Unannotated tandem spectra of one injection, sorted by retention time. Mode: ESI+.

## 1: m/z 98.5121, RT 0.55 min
[96.0095, 100%];
[87.0057, 53%];
[96.0929, 13%]

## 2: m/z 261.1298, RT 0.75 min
[261.1277, 100%];
[200.9267, 14%];
[259.1224, 13%];
[218.9375, 11%];
[117.0743, 8%];
[234.9496, 7%];
[236.1572, 6%];
[241.9127, 4%];
[236.9433, 3%]

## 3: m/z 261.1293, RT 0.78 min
[261.1297, 100%];
[180.9191, 9%];
[255.9411, 8%];
[243.9110, 7%];
[219.0984, 5%]

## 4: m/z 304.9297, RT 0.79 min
[263.9044, 100%];
[281.9161, 39%];
[253.8929, 23%];
[261.9049, 16%];
[208.9043, 14%];
[303.1397, 11%];
[257.8997, 11%];
[261.1714, 11%];
[262.9039, 11%];
[266.9023, 11%];
[213.9763, 10%];
[209.8774, 10%];
[209.0262, 10%];
[273.0968, 10%];
[246.8929, 9%];
[129.0670, 8%];
[276.2738, 8%];
[245.8952, 8%]

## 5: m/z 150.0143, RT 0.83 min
[150.0143, 100%];
[140.9498, 30%];
[88.0158, 21%];
[132.0021, 19%];
[123.9709, 17%];
[146.0271, 16%];
[127.0467, 15%];
[126.9997, 13%];
[87.0423, 12%];
[106.0254, 9%];
[122.0120, 5%]

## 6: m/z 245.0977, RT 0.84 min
[245.0991, 100%];
[227.9393, 13%];
[100.0851, 11%];
[221.0382, 11%];
[225.9139, 9%];
[198.8960, 9%];
[204.8800, 9%];
[219.9410, 8%];
[227.9617, 8%];
[203.1055, 8%];
[114.9671, 5%]

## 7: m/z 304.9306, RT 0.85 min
[263.9046, 100%];
[303.1443, 40%];
[245.8934, 29%];
[281.9186, 20%];
[264.9061, 16%];
[246.8968, 15%];
[265.9058, 11%];
[286.7950, 10%];
[226.8910, 9%];
[271.8926, 9%];
[302.8908, 9%];
[196.8883, 9%];
[282.8807, 8%];
[299.8882, 8%];
[215.8731, 7%];
[156.8916, 7%];
[262.9001, 7%];
[166.9311, 6%]

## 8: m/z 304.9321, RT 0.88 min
[263.9072, 100%];
[281.9201, 61%];
[303.1429, 36%];
[228.8872, 25%];
[262.8751, 21%];
[209.8717, 18%];
[264.8998, 17%];
[227.8731, 17%];
[235.1009, 16%];
[134.9394, 15%];
[257.8947, 12%];
[225.8861, 12%];
[237.8812, 12%];
[282.9049, 12%];
[286.9325, 11%];
[261.8958, 11%];
[281.8737, 11%];
[199.1700, 11%]

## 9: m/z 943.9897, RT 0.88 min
[943.9954, 100%];
[940.9913, 10%];
[381.7734, 9%];
[816.0012, 7%];
[791.3390, 6%];
[713.4332, 6%];
[552.6274, 6%];
[307.8107, 5%];
[131.0873, 5%];
[545.9423, 5%];
[238.9564, 5%];
[813.0868, 5%];
[851.6019, 4%];
[695.2443, 4%];
[761.0859, 4%];
[372.3445, 4%];
[529.7427, 4%];
[595.7990, 3%]

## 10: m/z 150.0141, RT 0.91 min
[150.0138, 100%];
[146.0318, 26%];
[128.0160, 22%];
[80.9906, 18%];
[107.0675, 17%];
[99.0071, 14%];
[103.0376, 14%];
[122.0165, 14%];
[131.9993, 14%];
[85.9451, 13%];
[135.0314, 13%];
[84.9594, 12%];
[116.0002, 11%];
[108.9883, 10%]

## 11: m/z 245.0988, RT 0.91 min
[245.0964, 100%];
[183.1738, 19%];
[212.0087, 18%];
[234.9323, 11%];
[231.0697, 10%];
[169.1256, 9%];
[239.8807, 9%]

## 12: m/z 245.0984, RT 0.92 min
[245.0988, 100%];
[163.0098, 20%];
[155.9781, 14%];
[158.9938, 14%];
[157.0477, 11%];
[134.9930, 10%];
[203.8711, 9%];
[192.0482, 8%];
[192.9467, 8%];
[221.9311, 5%]

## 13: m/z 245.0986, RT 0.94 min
[96.9380, 100%];
[217.1229, 100%];
[198.1376, 70%];
[161.0100, 54%];
[172.8605, 46%];
[202.9994, 44%];
[118.9802, 40%];
[243.0819, 28%]

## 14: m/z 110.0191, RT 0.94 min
[96.0073, 100%];
[99.9488, 64%];
[86.9987, 56%];
[95.9906, 41%];
[86.0060, 40%];
[80.9919, 30%]

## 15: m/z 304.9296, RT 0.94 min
[263.9044, 100%];
[281.9178, 74%];
[264.8990, 43%];
[303.1425, 42%];
[245.8993, 30%];
[237.8768, 26%];
[270.1204, 22%];
[261.9025, 21%];
[283.9059, 21%];
[284.9026, 20%];
[258.1166, 19%];
[264.2225, 18%];
[119.0018, 17%];
[169.9702, 16%];
[235.8826, 15%];
[246.9000, 14%];
[253.8711, 13%];
[292.9034, 13%]

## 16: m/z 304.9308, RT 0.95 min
[263.9042, 100%];
[281.9149, 34%];
[303.1443, 26%];
[245.8916, 16%];
[227.8873, 13%];
[80.0065, 12%];
[238.8761, 12%];
[225.8904, 10%];
[119.0896, 9%];
[224.8752, 9%];
[211.9991, 9%];
[266.9541, 9%];
[280.8606, 9%];
[281.0883, 9%];
[287.8904, 9%];
[226.8926, 8%];
[299.9218, 7%];
[304.9321, 7%]

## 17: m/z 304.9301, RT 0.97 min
[263.9039, 100%];
[303.1451, 22%];
[208.8803, 13%];
[286.6878, 13%];
[269.9371, 11%];
[245.9007, 10%];
[179.0013, 9%];
[205.0483, 9%];
[261.9147, 9%];
[163.8855, 9%];
[138.0551, 8%];
[247.0653, 8%];
[283.0637, 8%];
[281.9122, 7%];
[284.8087, 7%];
[259.0826, 7%];
[282.8405, 6%];
[303.1073, 6%]

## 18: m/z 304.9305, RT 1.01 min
[263.9042, 100%];
[281.9149, 80%];
[303.1379, 32%];
[264.8997, 32%];
[298.8468, 20%];
[175.0059, 19%];
[84.9584, 18%];
[268.1009, 18%];
[274.8782, 17%];
[260.9319, 16%];
[282.9208, 15%];
[295.9136, 14%];
[171.1360, 14%];
[228.8794, 13%];
[257.0306, 13%];
[253.8961, 13%];
[180.8899, 12%];
[261.9087, 12%]

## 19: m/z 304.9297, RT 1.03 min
[281.9144, 100%];
[263.9022, 85%];
[303.1383, 43%];
[264.9057, 23%];
[304.9312, 19%];
[253.8850, 18%];
[199.1684, 17%];
[237.8677, 15%];
[274.9413, 15%];
[246.8958, 14%];
[173.1224, 13%];
[202.8736, 12%];
[129.0594, 12%];
[245.9093, 12%];
[174.9832, 11%];
[268.7910, 11%];
[97.9907, 11%];
[196.8457, 11%]

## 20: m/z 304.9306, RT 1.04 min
[263.9056, 100%];
[303.1466, 43%];
[264.9079, 42%];
[281.9175, 42%];
[261.9057, 29%];
[245.8930, 28%];
[279.9233, 18%];
[247.9224, 15%];
[257.9025, 15%];
[263.0345, 15%];
[283.9078, 15%];
[246.8997, 14%];
[299.8829, 14%];
[256.8858, 14%];
[281.0494, 14%];
[293.9046, 13%];
[199.1701, 13%];
[237.8744, 12%]

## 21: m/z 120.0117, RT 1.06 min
[120.0109, 100%];
[96.9954, 66%];
[98.0174, 27%];
[102.0159, 24%];
[115.0075, 19%];
[97.9943, 15%]

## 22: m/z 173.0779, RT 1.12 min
[173.0780, 100%];
[84.9613, 15%];
[150.0164, 11%];
[118.9218, 6%];
[142.9868, 6%];
[155.1082, 5%];
[154.9623, 5%];
[109.1052, 5%];
[121.9658, 4%];
[138.9832, 4%];
[132.0035, 4%];
[148.9145, 4%];
[108.9883, 3%]

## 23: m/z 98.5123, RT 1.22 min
[87.0043, 100%];
[96.0093, 56%];
[86.0067, 24%];
[95.9186, 22%];
[77.9989, 14%];
[96.1192, 7%]

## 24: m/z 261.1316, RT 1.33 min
[261.1281, 100%];
[236.9525, 14%];
[156.9760, 13%];
[254.9542, 12%];
[257.9119, 10%];
[236.8876, 9%];
[204.9430, 9%];
[143.0357, 7%];
[199.1640, 7%]

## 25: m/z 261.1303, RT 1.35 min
[261.1331, 100%];
[254.9593, 45%];
[80.0270, 17%];
[90.9765, 15%];
[116.9082, 13%];
[178.9383, 12%];
[234.9492, 10%];
[259.1193, 9%];
[237.9164, 8%];
[99.0112, 6%];
[159.9633, 5%]

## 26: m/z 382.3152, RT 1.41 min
[183.1486, 100%];
[156.1376, 53%];
[331.2204, 11%];
[184.1505, 10%];
[201.9095, 10%];
[355.8744, 10%];
[313.2004, 8%];
[368.1641, 8%];
[251.8553, 8%];
[279.6900, 8%];
[337.0954, 8%];
[153.0234, 7%];
[199.1261, 7%];
[168.9248, 7%];
[308.8999, 7%];
[220.0089, 7%];
[293.6919, 7%];
[205.1278, 7%]

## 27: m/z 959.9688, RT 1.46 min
[957.9930, 100%];
[959.9620, 39%];
[949.9999, 23%];
[265.9408, 20%];
[453.9537, 20%];
[541.7195, 20%];
[299.9420, 18%];
[946.0203, 17%];
[560.9487, 16%];
[678.0234, 16%];
[255.2200, 16%];
[860.1833, 16%];
[229.9144, 15%];
[361.9142, 15%];
[674.8679, 15%];
[359.2499, 15%];
[940.9664, 15%];
[904.0201, 14%]

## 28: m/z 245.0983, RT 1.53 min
[205.1261, 100%];
[234.9589, 79%];
[95.0287, 64%];
[195.0556, 59%];
[190.1574, 58%];
[124.0853, 55%];
[159.0828, 50%];
[224.8993, 50%];
[228.1245, 48%];
[164.9986, 45%];
[168.9225, 45%];
[202.1260, 44%];
[225.1435, 39%];
[198.9576, 36%];
[243.1419, 30%];
[205.0351, 24%]

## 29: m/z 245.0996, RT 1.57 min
[245.0972, 100%];
[151.9738, 16%];
[198.1326, 15%];
[203.9380, 13%];
[98.9801, 12%];
[228.9847, 11%];
[225.9477, 11%];
[141.0279, 10%];
[206.1333, 10%];
[157.1441, 9%];
[124.0140, 9%];
[178.1156, 9%];
[201.0063, 8%];
[195.9402, 7%]

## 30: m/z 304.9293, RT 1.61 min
[263.9057, 100%];
[264.9096, 34%];
[303.1359, 27%];
[237.8787, 21%];
[259.0310, 17%];
[266.8981, 16%];
[245.8923, 15%];
[238.8755, 14%];
[228.7970, 14%];
[281.9063, 14%];
[239.9679, 11%];
[101.0609, 11%];
[239.8725, 11%];
[110.1041, 10%];
[253.8856, 10%];
[303.0266, 10%];
[274.9392, 9%];
[280.8988, 8%]

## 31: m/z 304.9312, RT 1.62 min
[263.9024, 100%];
[264.9037, 39%];
[245.8906, 19%];
[227.8849, 14%];
[281.9064, 13%];
[239.8660, 12%];
[304.9276, 11%];
[125.9094, 10%];
[279.9195, 9%];
[195.8797, 9%];
[205.0132, 9%];
[95.0826, 9%];
[210.8778, 8%];
[90.9763, 8%];
[246.8798, 8%];
[281.9839, 8%];
[245.1723, 7%];
[248.8790, 7%]

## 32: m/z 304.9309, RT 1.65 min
[263.9034, 100%];
[281.9185, 37%];
[245.8961, 36%];
[87.0449, 18%];
[252.9324, 16%];
[229.2013, 14%];
[298.8745, 13%];
[237.8833, 12%];
[264.9337, 12%];
[203.9351, 11%];
[180.8885, 11%];
[240.8855, 10%];
[179.9810, 10%];
[253.8741, 10%];
[238.8847, 9%];
[285.2549, 9%];
[303.1186, 9%];
[303.1423, 9%]

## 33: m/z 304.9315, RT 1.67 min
[263.9045, 100%];
[303.1404, 59%];
[265.8940, 29%];
[281.9189, 29%];
[264.9013, 24%];
[240.9323, 22%];
[286.9199, 21%];
[132.9943, 18%];
[241.9149, 17%];
[227.8815, 17%];
[245.8956, 17%];
[285.2617, 15%];
[253.9134, 15%];
[303.2946, 14%];
[269.2174, 13%];
[159.0338, 13%];
[237.8707, 13%];
[127.8641, 12%]

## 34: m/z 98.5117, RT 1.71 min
[96.0075, 100%];
[87.0048, 98%];
[87.1180, 22%];
[90.9426, 17%];
[77.9964, 16%];
[85.9950, 12%]

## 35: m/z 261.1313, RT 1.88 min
[121.1021, 100%];
[190.9539, 92%];
[237.8577, 80%];
[209.9451, 56%];
[252.9394, 52%];
[254.9441, 52%];
[259.1087, 48%];
[123.1419, 36%]

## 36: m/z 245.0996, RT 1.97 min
[245.0985, 100%];
[220.8900, 15%];
[207.1407, 13%];
[199.0155, 8%];
[212.9529, 7%]

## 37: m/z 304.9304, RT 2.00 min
[263.9042, 100%];
[303.1385, 46%];
[281.9155, 33%];
[207.0027, 19%];
[133.9512, 16%];
[261.9081, 16%];
[119.0838, 15%];
[197.0211, 15%];
[220.8779, 14%];
[245.9004, 14%];
[137.0246, 13%];
[282.9151, 13%];
[238.8853, 12%];
[244.9053, 12%];
[281.8697, 11%];
[264.9006, 11%];
[167.9666, 10%];
[286.9235, 9%]

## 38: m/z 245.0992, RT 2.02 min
[245.0993, 100%];
[183.1689, 16%];
[113.9639, 13%];
[97.9862, 12%];
[183.9234, 12%];
[126.0876, 10%];
[203.9893, 10%];
[204.9447, 10%];
[216.0624, 9%];
[95.0839, 9%];
[161.0669, 5%]

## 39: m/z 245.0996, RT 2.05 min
[245.1010, 100%];
[204.9401, 21%];
[203.9369, 17%];
[214.9868, 12%];
[234.0705, 11%];
[223.8897, 9%];
[176.9351, 7%];
[235.8858, 7%];
[203.9888, 6%]

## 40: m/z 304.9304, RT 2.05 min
[263.9038, 100%];
[281.9163, 28%];
[246.9027, 16%];
[227.8859, 14%];
[303.1400, 12%];
[303.1058, 9%];
[264.9601, 9%];
[213.8936, 8%];
[304.9266, 8%];
[257.0938, 8%];
[265.9123, 7%];
[234.9027, 6%];
[230.8600, 5%];
[282.9065, 5%];
[208.8872, 4%];
[228.8737, 4%];
[275.2495, 3%];
[261.8997, 3%]

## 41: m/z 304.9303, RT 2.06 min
[263.9067, 100%];
[281.9092, 35%];
[303.1473, 30%];
[253.8786, 15%];
[127.1120, 13%];
[262.8771, 11%];
[90.9784, 11%];
[303.1076, 11%];
[159.9682, 9%];
[237.8780, 9%];
[217.0732, 9%];
[205.1276, 8%];
[271.8929, 8%];
[286.9187, 7%];
[280.8610, 7%];
[271.9400, 5%];
[245.8952, 5%];
[268.8889, 4%]

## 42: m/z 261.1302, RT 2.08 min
[261.1326, 100%];
[251.0797, 14%];
[236.9454, 14%];
[254.9653, 14%];
[185.9476, 11%];
[89.0599, 9%];
[234.9056, 8%];
[193.9184, 7%];
[244.9358, 7%];
[255.9047, 6%];
[259.1112, 5%]

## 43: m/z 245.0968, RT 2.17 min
[245.0973, 100%];
[201.1469, 17%];
[199.0671, 15%];
[143.1125, 15%];
[222.9327, 13%];
[183.1662, 12%];
[203.9354, 10%];
[205.1250, 10%];
[174.9831, 8%];
[229.1087, 6%];
[238.1572, 6%]

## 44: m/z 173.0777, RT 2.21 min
[173.0763, 100%];
[150.0124, 27%];
[84.9596, 12%];
[122.0205, 9%];
[148.9757, 7%];
[145.0762, 7%];
[161.0818, 6%];
[153.9487, 5%];
[158.9907, 5%];
[118.0650, 5%];
[120.9798, 5%];
[132.0035, 5%];
[86.9517, 4%];
[149.9414, 3%];
[167.9707, 3%];
[155.1046, 2%]

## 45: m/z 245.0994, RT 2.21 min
[245.0992, 100%];
[124.0891, 12%];
[241.0428, 12%];
[194.9083, 11%];
[234.9015, 10%];
[212.9335, 9%];
[199.0894, 8%];
[193.9931, 6%];
[212.0490, 5%]

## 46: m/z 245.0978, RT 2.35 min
[245.0989, 100%];
[234.9624, 12%];
[124.0895, 10%];
[115.9801, 9%];
[148.9977, 8%];
[175.0887, 8%];
[230.9268, 8%];
[201.0476, 7%]

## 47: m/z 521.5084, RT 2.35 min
[498.4936, 100%];
[507.4954, 63%];
[395.4785, 28%];
[508.0037, 23%];
[229.9189, 17%];
[500.4967, 17%];
[451.4776, 17%];
[475.7630, 14%];
[341.9377, 13%];
[442.7018, 13%];
[367.9064, 12%];
[171.9073, 12%];
[147.0103, 11%];
[256.9720, 11%];
[315.9447, 11%];
[508.4942, 11%];
[143.0828, 10%];
[245.9334, 10%]

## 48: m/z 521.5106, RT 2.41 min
[451.4918, 100%];
[507.4986, 92%];
[498.4942, 58%];
[507.9962, 43%];
[451.6767, 41%];
[442.4925, 39%];
[498.9932, 38%];
[395.9894, 35%];
[247.9333, 35%];
[451.9838, 32%];
[451.9193, 24%];
[186.9891, 23%];
[306.8745, 23%];
[212.9181, 21%];
[489.4890, 21%];
[498.8183, 21%];
[472.7926, 20%];
[463.8124, 19%]

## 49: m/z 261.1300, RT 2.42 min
[261.1286, 100%];
[254.9660, 10%];
[254.9484, 10%];
[156.1457, 6%];
[184.8968, 6%];
[238.9206, 6%];
[188.9743, 6%];
[182.1186, 5%];
[200.9185, 5%];
[239.0760, 5%];
[236.9375, 4%];
[179.9204, 4%];
[131.9720, 4%];
[250.8477, 3%];
[221.9578, 3%]

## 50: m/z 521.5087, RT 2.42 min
[498.4913, 100%];
[442.4761, 71%];
[507.4916, 70%];
[489.4926, 58%];
[247.9315, 53%];
[451.4911, 52%];
[507.9910, 51%];
[519.0198, 31%];
[395.4883, 31%];
[516.5016, 30%];
[187.0396, 26%];
[229.9182, 25%];
[450.4732, 24%];
[295.3669, 21%];
[406.9843, 21%];
[182.9666, 20%];
[433.4619, 20%];
[410.8729, 20%]

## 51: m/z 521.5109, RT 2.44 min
[507.4998, 100%];
[451.4937, 68%];
[498.4912, 59%];
[516.5041, 32%];
[453.9420, 24%];
[341.9401, 21%];
[89.0562, 19%];
[486.0782, 19%];
[170.9573, 19%];
[302.9795, 17%];
[291.9377, 16%];
[452.0120, 16%];
[519.0082, 16%];
[228.9082, 16%];
[432.9493, 15%];
[442.4933, 15%];
[473.3436, 15%];
[433.9390, 14%]

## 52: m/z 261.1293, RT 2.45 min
[261.1289, 100%];
[259.1184, 7%];
[229.9290, 7%];
[256.9549, 7%];
[239.9399, 6%];
[258.9554, 6%];
[135.1169, 5%];
[236.9090, 5%];
[182.0941, 4%];
[131.0016, 4%];
[168.9201, 3%]

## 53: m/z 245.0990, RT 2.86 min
[245.1016, 100%];
[205.1293, 14%];
[210.9291, 11%];
[85.0989, 9%];
[190.1622, 8%];
[123.0674, 7%];
[101.9512, 6%];
[213.0948, 6%]

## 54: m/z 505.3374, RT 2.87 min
[505.3352, 100%];
[503.3239, 13%];
[467.8431, 5%];
[503.2404, 5%];
[343.8731, 5%];
[143.0163, 5%];
[492.8246, 5%];
[244.9306, 4%];
[430.5211, 4%];
[107.0872, 4%];
[387.3774, 4%];
[99.9897, 4%];
[160.9139, 4%];
[446.1408, 4%];
[117.9906, 4%];
[458.9997, 4%];
[425.8179, 3%];
[440.9277, 3%]

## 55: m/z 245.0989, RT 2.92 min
[245.0969, 100%];
[209.1528, 12%];
[169.0845, 12%];
[148.0874, 11%];
[205.1318, 10%];
[124.0828, 10%];
[211.9222, 9%]

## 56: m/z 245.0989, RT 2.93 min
[245.0987, 100%];
[205.1358, 13%];
[220.9543, 9%];
[114.0616, 8%];
[148.0838, 8%];
[142.9951, 7%];
[232.9329, 7%];
[183.1120, 6%];
[243.0784, 6%];
[193.9937, 6%];
[76.9717, 5%];
[129.0905, 5%]

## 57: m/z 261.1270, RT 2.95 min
[261.1279, 100%];
[254.9333, 6%];
[216.0618, 5%];
[139.0698, 3%];
[181.0684, 3%];
[192.9635, 2%]

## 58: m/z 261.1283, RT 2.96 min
[261.1311, 100%];
[172.9891, 5%];
[242.0171, 5%];
[250.9122, 5%];
[133.0618, 5%];
[181.1555, 5%];
[121.0642, 4%];
[206.0772, 4%];
[254.9490, 3%];
[203.0453, 3%];
[243.8748, 3%];
[188.1479, 2%];
[259.1162, 2%]

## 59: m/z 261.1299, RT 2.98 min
[261.1326, 100%];
[256.9495, 7%];
[254.9462, 6%];
[150.9855, 6%];
[113.9627, 5%];
[254.9632, 5%];
[234.1573, 5%];
[259.1218, 4%];
[179.0841, 4%];
[189.1585, 4%];
[155.1369, 4%];
[235.9444, 4%]

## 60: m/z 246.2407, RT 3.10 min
[246.2420, 100%];
[205.1302, 8%];
[161.9661, 5%];
[220.1458, 5%];
[202.2208, 5%];
[111.0539, 5%];
[225.1067, 5%];
[124.0894, 4%];
[221.9760, 4%];
[106.0826, 4%];
[189.1196, 4%];
[88.0767, 4%];
[190.1050, 4%];
[176.8998, 3%];
[206.1308, 3%];
[148.0844, 3%];
[228.2367, 2%]

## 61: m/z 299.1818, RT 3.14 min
[299.1841, 100%];
[196.1312, 12%];
[288.7280, 11%];
[297.1675, 10%];
[121.1014, 10%];
[197.0350, 10%];
[136.1242, 9%];
[156.9688, 9%];
[119.0493, 9%];
[230.9310, 8%];
[196.2102, 8%];
[262.1839, 8%];
[268.8795, 8%];
[182.1177, 7%];
[241.1096, 6%];
[131.0602, 6%];
[137.0969, 6%];
[205.0240, 6%]

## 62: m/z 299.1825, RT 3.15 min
[181.1312, 100%];
[257.2469, 73%];
[261.9229, 69%];
[153.1260, 63%];
[220.9978, 58%];
[282.2765, 55%];
[254.8976, 54%];
[147.0436, 52%];
[85.0633, 49%];
[145.0179, 49%];
[248.0833, 46%];
[184.1000, 43%];
[222.1144, 42%];
[239.1265, 42%];
[251.9518, 40%];
[134.9425, 39%];
[290.8947, 37%];
[103.0391, 34%]

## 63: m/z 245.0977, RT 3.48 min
[245.0995, 100%];
[235.0911, 14%];
[85.0273, 11%];
[205.1300, 10%];
[229.9269, 8%];
[243.2956, 8%];
[124.0835, 8%];
[157.8897, 6%];
[220.9060, 6%];
[186.0798, 4%]

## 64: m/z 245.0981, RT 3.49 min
[245.0987, 100%];
[165.1131, 14%];
[237.1157, 13%];
[100.0761, 12%];
[186.9624, 11%];
[221.1141, 10%];
[183.1486, 9%];
[202.8933, 9%];
[124.0835, 8%];
[212.8794, 6%]

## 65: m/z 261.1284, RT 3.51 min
[261.1287, 100%];
[237.1136, 10%];
[226.8916, 9%];
[215.0229, 8%];
[224.1477, 8%];
[251.1071, 8%];
[161.0137, 7%];
[184.1005, 7%];
[115.9649, 7%];
[236.9498, 6%];
[254.8986, 4%];
[234.8690, 4%]

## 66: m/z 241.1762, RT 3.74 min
[241.1736, 100%];
[175.9036, 24%];
[194.0201, 18%];
[174.9574, 17%];
[229.9325, 15%];
[235.9688, 15%];
[113.9619, 13%];
[234.9356, 9%];
[94.0887, 7%];
[225.8999, 6%];
[223.1218, 5%]

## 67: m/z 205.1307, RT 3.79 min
[205.1327, 100%];
[178.1187, 19%];
[121.1043, 7%];
[190.9646, 7%];
[182.0409, 6%];
[177.0513, 6%];
[200.9794, 6%];
[125.9859, 6%];
[124.0856, 5%];
[180.9148, 5%];
[185.0728, 4%]

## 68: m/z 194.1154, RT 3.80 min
[194.1185, 100%];
[135.0419, 32%];
[192.1092, 14%];
[133.0832, 9%];
[87.0452, 9%];
[135.0799, 8%];
[149.9614, 7%];
[151.0879, 6%]

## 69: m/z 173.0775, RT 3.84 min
[173.0772, 100%];
[150.0142, 16%];
[157.9825, 11%];
[149.9422, 9%];
[130.9655, 8%];
[88.0118, 6%];
[122.0161, 5%]

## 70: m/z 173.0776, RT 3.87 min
[173.0788, 100%];
[150.0108, 18%];
[145.0776, 11%];
[142.9655, 8%];
[150.0747, 7%];
[156.9609, 6%];
[163.0020, 6%];
[113.9437, 5%];
[155.9744, 4%];
[132.0041, 4%];
[149.9373, 3%]

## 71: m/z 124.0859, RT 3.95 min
[124.0891, 100%];
[83.0659, 11%]

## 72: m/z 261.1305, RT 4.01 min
[261.1310, 100%];
[109.1039, 15%];
[163.1181, 12%];
[123.0913, 11%];
[76.0776, 11%];
[259.1189, 10%];
[95.0846, 8%];
[222.9258, 8%];
[199.1890, 7%];
[177.1380, 7%];
[200.0020, 5%]

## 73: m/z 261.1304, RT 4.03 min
[261.1295, 100%];
[228.8661, 11%];
[228.9015, 9%];
[173.0985, 8%];
[81.0317, 7%];
[123.0808, 7%];
[116.9731, 7%];
[167.0127, 6%]

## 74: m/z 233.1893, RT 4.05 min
[233.1874, 100%];
[217.1566, 57%];
[133.1010, 12%];
[133.0702, 8%];
[184.8816, 8%];
[187.1150, 6%];
[160.9115, 5%];
[162.0987, 5%];
[188.1091, 5%];
[117.0678, 4%]

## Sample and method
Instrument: maXis
Study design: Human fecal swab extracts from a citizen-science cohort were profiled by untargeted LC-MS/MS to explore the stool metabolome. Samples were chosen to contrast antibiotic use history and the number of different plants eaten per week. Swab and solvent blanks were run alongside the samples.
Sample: run type: blank
Study: AMG 500 09202016
